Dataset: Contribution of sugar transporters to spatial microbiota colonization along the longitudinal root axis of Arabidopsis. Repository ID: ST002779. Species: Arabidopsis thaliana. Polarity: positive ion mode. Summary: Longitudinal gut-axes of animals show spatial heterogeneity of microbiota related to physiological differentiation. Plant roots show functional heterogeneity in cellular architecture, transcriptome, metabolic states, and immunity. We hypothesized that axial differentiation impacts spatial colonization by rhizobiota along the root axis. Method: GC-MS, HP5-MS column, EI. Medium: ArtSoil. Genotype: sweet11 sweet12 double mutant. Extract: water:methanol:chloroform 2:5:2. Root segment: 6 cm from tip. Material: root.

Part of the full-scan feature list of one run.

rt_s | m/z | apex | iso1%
398 | 173.0 | 2.5e3 | -
398 | 70.1 | 1.2e4 | -
398 | 84.1 | 1.0e4 | -
398 | 159.1 | 8.3e3 | -
398 | 129.0 | 7.4e3 | -
398 | 115.1 | 5.4e3 | -
398 | 109.0 | 4.0e3 | -
398 | 67.0 | 3.2e3 | -
398 | 112.1 | 2.6e3 | -
398 | 113.1 | 1.3e4 | 12
398 | 99.0 | 3.7e3 | -
398 | 98.0 | 2.9e3 | -
398 | 146.0 | 2.6e3 | -
400 | 136.0 | 1.8e4 | 11
401 | 274.0 | 2.1e3 | -
401 | 152.0 | 2.1e3 | -
401 | 244.0 | 1.0e4 | 20
401 | 151.0 | 5.0e3 | -
401 | 112.1 | 4.2e3 | -
401 | 61.0 | 3.6e3 | -
401 | 89.0 | 4.1e3 | -
401 | 111.1 | 3.0e3 | -
401 | 83.1 | 2.7e3 | -
402 | 115.0 | 3.3e3 | -
402 | 113.0 | 3.1e3 | -
402 | 98.0 | 2.2e3 | -
402 | 101.1 | 2.0e3 | -
402 | 71.1 | 1.2e4 | -
402 | 85.1 | 7.3e3 | -
402 | 100.0 | 5.2e3 | -
402 | 84.1 | 3.4e3 | -
402 | 128.0 | 2.9e3 | -
402 | 94.1 | 2.5e3 | -
402 | 114.0 | 2.2e3 | -
402 | 190.1 | 7.4e3 | -
402 | 218.1 | 4.2e3 | -
402 | 191.0 | 2.5e3 | -
403 | 204.0 | 3.5e3 | -
404 | 146.1 | 2.3e3 | -
405 | 98.0 | 2.8e3 | -
405 | 217.1 | 2.4e3 | -
405 | 113.0 | 2.9e3 | -
406 | 71.1 | 5.3e3 | -
407 | 85.1 | 3.7e3 | -
410 | 142.0 | 3.3e3 | -
412 | 105.0 | 4.4e3 | -
412 | 221.0 | 3.4e3 | -
412 | 240.0 | 6.6e3 | 17
412 | 225.0 | 6.6e3 | 21
412 | 155.0 | 6.5e3 | -
412 | 332.0 | 4.7e3 | 24
412 | 278.1 | 3.8e3 | 25
412 | 205.0 | 3.2e3 | -
412 | 204.1 | 5.7e3 | -
413 | 103.0 | 9.3e3 | -
413 | 176.1 | 3.8e3 | -
413 | 104.0 | 3.0e3 | -
413 | 113.0 | 2.5e3 | -
413 | 95.1 | 8.6e3 | -
413 | 111.0 | 4.4e3 | -
413 | 112.1 | 3.9e3 | -
413 | 101.0 | 3.4e3 | -
413 | 140.0 | 3.0e3 | -
413 | 114.0 | 2.5e3 | -
413 | 87.1 | 1.5e4 | -
413 | 82.1 | 1.3e4 | -
413 | 139.1 | 1.3e4 | -
413 | 126.1 | 1.3e4 | -
413 | 96.1 | 1.1e4 | -
413 | 124.1 | 9.3e3 | 16
413 | 138.1 | 8.1e3 | -
413 | 81.0 | 8.0e3 | -
413 | 67.0 | 7.7e3 | -
413 | 141.1 | 6.5e3 | -
413 | 123.1 | 6.5e3 | -
413 | 94.0 | 5.4e3 | -
413 | 68.0 | 4.6e3 | -
413 | 108.0 | 4.0e3 | -
413 | 93.0 | 3.5e3 | -
413 | 121.1 | 2.4e3 | -
413 | 65.0 | 2.1e3 | -
413 | 122.1 | 8.5e3 | -
413 | 80.0 | 5.2e3 | -
415 | 192.9 | 2.8e3 | 21
415 | 325.1 | 1.4e4 | 29
415 | 207.0 | 6.5e3 | 22
415 | 249.0 | 3.8e3 | 27
415 | 265.0 | 5.3e3 | 25
415 | 190.9 | 2.7e3 | -
416 | 228.0 | 5.5e3 | 15
416 | 129.0 | 2.5e3 | -
417 | 146.0 | 2.7e3 | -
417 | 87.1 | 1.5e4 | -
417 | 82.1 | 1.2e4 | -
417 | 96.1 | 1.1e4 | -
417 | 124.1 | 9.3e3 | 15
417 | 122.1 | 7.0e3 | -
417 | 95.1 | 6.9e3 | -
417 | 141.1 | 6.2e3 | -
417 | 111.0 | 4.0e3 | -
417 | 105.0 | 3.5e3 | -
417 | 65.0 | 2.0e3 | -
417 | 139.1 | 1.4e4 | 18
417 | 126.0 | 1.3e4 | -
417 | 81.1 | 8.4e3 | -
417 | 138.1 | 8.1e3 | -
417 | 67.0 | 7.8e3 | -
417 | 123.1 | 6.2e3 | -
417 | 94.0 | 5.8e3 | -
417 | 80.0 | 5.7e3 | -
417 | 112.0 | 4.1e3 | -
417 | 108.0 | 4.0e3 | -
417 | 101.0 | 3.1e3 | -
417 | 121.0 | 3.0e3 | -
417 | 93.0 | 3.8e3 | -
418 | 115.0 | 2.9e3 | -
419 | 251.1 | 1.2e4 | 25
419 | 113.1 | 8.0e3 | -
419 | 182.0 | 2.3e3 | -
420 | 120.0 | 2.5e3 | -
420 | 171.0 | 9.1e3 | 13
420 | 68.1 | 7.8e3 | -
420 | 212.1 | 6.9e3 | 20
420 | 143.0 | 5.3e3 | -
420 | 109.0 | 5.2e3 | -
420 | 156.0 | 4.2e3 | -
420 | 114.0 | 4.0e3 | -
420 | 99.0 | 2.9e3 | -
420 | 195.0 | 2.5e3 | -
420 | 161.0 | 2.2e3 | -
420 | 210.0 | 9.2e3 | -
420 | 220.1 | 4.7e3 | -
421 | 102.0 | 3.3e3 | -
421 | 175.0 | 3.1e3 | -
421 | 190.0 | 7.4e3 | -
421 | 133.0 | 5.6e3 | -
421 | 219.0 | 4.9e3 | -
421 | 191.0 | 2.5e3 | -
421 | 173.0 | 5.9e3 | 14
421 | 146.0 | 3.7e3 | -
421 | 145.0 | 4.9e3 | -
421 | 204.1 | 2.6e3 | -
423 | 94.9 | 2.1e3 | -
423 | 125.0 | 5.7e3 | -
423 | 225.0 | 4.2e3 | -
423 | 169.0 | 4.0e3 | -
423 | 221.0 | 2.7e3 | -
423 | 205.0 | 2.3e3 | -
425 | 150.0 | 7.4e3 | -
425 | 151.0 | 2.2e3 | -
425 | 122.0 | 2.2e3 | -
428 | 116.0 | 1.8e4 | -
428 | 113.0 | 6.1e3 | -
428 | 151.0 | 5.6e3 | -
428 | 129.0 | 4.1e3 | -
428 | 175.0 | 1.8e4 | -
428 | 144.0 | 1.6e4 | -
428 | 61.0 | 1.5e4 | 8
428 | 71.1 | 1.5e4 | -
428 | 188.0 | 1.1e4 | -
428 | 158.0 | 1.1e4 | -
428 | 176.0 | 1.1e4 | -
428 | 99.1 | 8.3e3 | -
428 | 85.0 | 8.2e3 | -
428 | 114.0 | 5.9e3 | -
428 | 143.0 | 5.7e3 | -
428 | 189.1 | 5.6e3 | -
428 | 137.0 | 2.2e3 | -
429 | 177.0 | 7.3e3 | -
429 | 219.1 | 5.7e3 | -
430 | 339.0 | 2.6e3 | -
430 | 250.9 | 2.5e3 | 29
430 | 248.9 | 2.3e3 | -
430 | 323.0 | 2.2e3 | -
430 | 81.0 | 6.0e3 | -
430 | 111.0 | 4.6e3 | -
430 | 113.1 | 7.9e3 | -
430 | 157.0 | 5.1e3 | -
431 | 84.1 | 3.8e3 | -
431 | 98.0 | 3.2e3 | -
431 | 112.0 | 2.8e3 | -
433 | 101.0 | 7.5e3 | -
433 | 173.0 | 4.5e3 | 21
433 | 116.0 | 4.3e3 | -
433 | 71.1 | 1.9e4 | -
433 | 129.0 | 5.4e3 | -
433 | 160.0 | 2.8e3 | -
433 | 111.0 | 4.1e3 | -
436 | 137.0 | 4.5e3 | -
436 | 138.0 | 2.6e3 | 14
437 | 171.1 | 3.6e3 | 22
437 | 142.0 | 2.3e3 | -
437 | 146.1 | 8.9e3 | -
437 | 188.1 | 8.6e3 | 20
437 | 170.0 | 6.0e3 | -
437 | 129.0 | 3.1e3 | -
437 | 152.0 | 7.9e3 | 17
437 | 355.1 | 6.6e3 | -
437 | 356.1 | 3.0e3 | -
437 | 165.0 | 2.8e3 | -
